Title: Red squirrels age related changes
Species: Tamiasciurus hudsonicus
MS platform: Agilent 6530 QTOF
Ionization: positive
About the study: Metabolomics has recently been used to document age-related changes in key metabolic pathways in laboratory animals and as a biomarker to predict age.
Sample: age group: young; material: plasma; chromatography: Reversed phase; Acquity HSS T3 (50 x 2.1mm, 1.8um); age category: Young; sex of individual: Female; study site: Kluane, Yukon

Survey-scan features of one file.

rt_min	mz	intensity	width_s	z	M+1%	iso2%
27.56	205.988	3.1e3	97	-	-	-
27.57	890.693	2.6e3	6	-	-	-
27.59	622.615	1.5e4	7	1	47	13
27.59	604.601	9.9e3	7	1	47	12
27.59	695.702	2.4e3	4	-	-	-
27.60	305.019	3.1e3	32	-	-	-
27.60	367.336	2.9e3	19	-	-	-
27.60	779.615	2.6e3	18	-	-	-
27.61	687.570	1.4e4	20	-	-	-
27.61	869.698	5.2e3	11	-	-	-
27.61	889.703	3.1e3	25	-	-	-
27.61	689.575	2.6e3	17	-	-	-
27.61	868.684	7.2e3	11	-	-	-
27.61	955.792	2.8e3	49	-	-	-
27.62	870.732	2.4e3	27	1	75	-
27.63	688.572	7.8e3	19	-	-	-
27.63	758.583	2.4e3	12	-	-	-
27.66	918.724	2.3e3	6	-	-	-
27.69	894.726	3.1e3	61	-	-	-
27.69	158.998	3.0e3	14	-	-	-
27.70	167.011	7.3e3	97	-	-	-
27.70	135.926	3.1e3	96	-	-	-
27.70	139.980	2.5e3	12	-	-	-
27.71	917.718	6.5e3	45	-	-	-
27.71	185.106	2.5e3	4	-	-	-
27.72	788.613	2.8e3	23	-	-	-
27.74	174.957	7.8e3	97	-	-	-
27.74	902.774	6.8e3	54	-	-	-
27.76	139.979	2.4e3	11	-	-	-
27.78	671.587	1.2e4	9	-	-	-
27.80	670.604	1.2e4	6	-	-	-
27.80	648.630	8.9e3	7	1	51	13
27.80	147.955	2.4e3	11	-	-	-
27.81	630.617	5.0e3	7	1	46	-
27.81	803.694	4.9e3	8	-	-	-
27.82	962.726	2.4e3	28	1	82	49
27.83	804.697	2.6e3	8	-	-	-
27.84	760.615	3.2e3	15	1	55	28
27.84	802.671	3.1e3	17	-	-	-
27.86	906.757	1.5e4	76	-	-	-
27.91	900.792	1.1e4	77	-	-	-
27.91	930.815	3.3e3	24	-	-	-
27.91	954.818	3.1e3	34	-	-	-
27.92	909.559	2.3e3	7	-	-	-
27.94	913.771	6.6e3	76	-	-	-
27.94	961.723	3.6e3	48	-	-	-
27.95	889.681	3.1e3	7	-	-	-
27.95	147.952	2.6e3	11	-	-	-
27.98	427.327	7.1e3	9	2	62	-
28.01	914.783	2.8e3	49	-	-	-
28.02	878.749	2.7e3	6	-	-	-
28.02	890.675	2.6e3	8	-	-	-
28.04	144.970	2.3e3	13	-	-	-
28.07	930.796	3.7e3	7	-	-	-
28.07	599.505	2.4e3	42	-	-	-
28.08	889.700	2.8e3	17	-	-	-
28.11	460.357	3.6e3	40	-	-	-
28.11	290.927	2.5e3	25	-	-	-
28.12	895.737	9.0e3	60	-	-	-
28.12	139.982	2.3e3	33	-	-	-
28.12	818.678	2.3e3	9	-	-	-
28.13	841.716	4.0e3	11	1	57	-
28.13	930.802	3.7e3	4	-	-	-
28.13	700.539	2.3e3	18	-	-	-
28.17	699.538	3.6e3	16	-	-	-
28.17	885.683	2.6e3	7	-	-	-
28.17	910.759	2.3e3	3	-	-	-
28.18	880.712	2.3e3	5	-	-	-
28.22	880.721	2.3e3	6	-	-	-
28.22	624.630	3.1e3	8	1	49	-
28.23	710.638	3.1e3	22	1	52	20
28.23	646.609	2.3e3	8	-	-	-
28.24	158.012	3.0e3	82	-	-	-
28.25	955.789	2.5e3	27	-	-	-
28.29	884.767	2.4e3	8	-	-	-
28.30	633.508	7.5e3	8	1	46	14
28.30	856.689	4.8e3	10	1	69	22
28.31	696.593	5.1e3	26	-	-	-
28.33	961.735	2.7e3	10	-	-	-
28.34	724.626	3.5e3	21	-	-	-
28.34	158.999	3.1e3	48	-	-	-
28.36	668.655	4.4e3	8	-	-	-
28.36	752.654	2.6e3	18	-	-	-
28.37	690.634	3.7e3	9	1	44	-
28.37	669.647	2.8e3	11	-	-	-
28.38	930.788	4.8e3	29	-	-	-
28.38	725.625	2.3e3	23	1	32	-
28.39	305.018	3.3e3	50	-	-	-
28.39	917.716	2.8e3	3	-	-	-
28.39	185.113	2.5e3	9	-	-	-
28.39	185.986	2.4e3	6	-	-	-
28.39	139.982	2.4e3	15	-	-	-
28.42	182.972	5.6e3	27	-	-	-
28.42	214.987	2.4e3	25	-	-	-
28.44	608.998	3.3e3	97	-	-	-
28.44	167.067	3.2e3	73	-	-	-
28.45	645.544	7.3e3	9	1	50	-
28.45	917.730	2.5e3	10	-	-	-
28.46	940.801	3.0e3	65	-	-	-
28.46	147.955	2.6e3	32	-	-	-
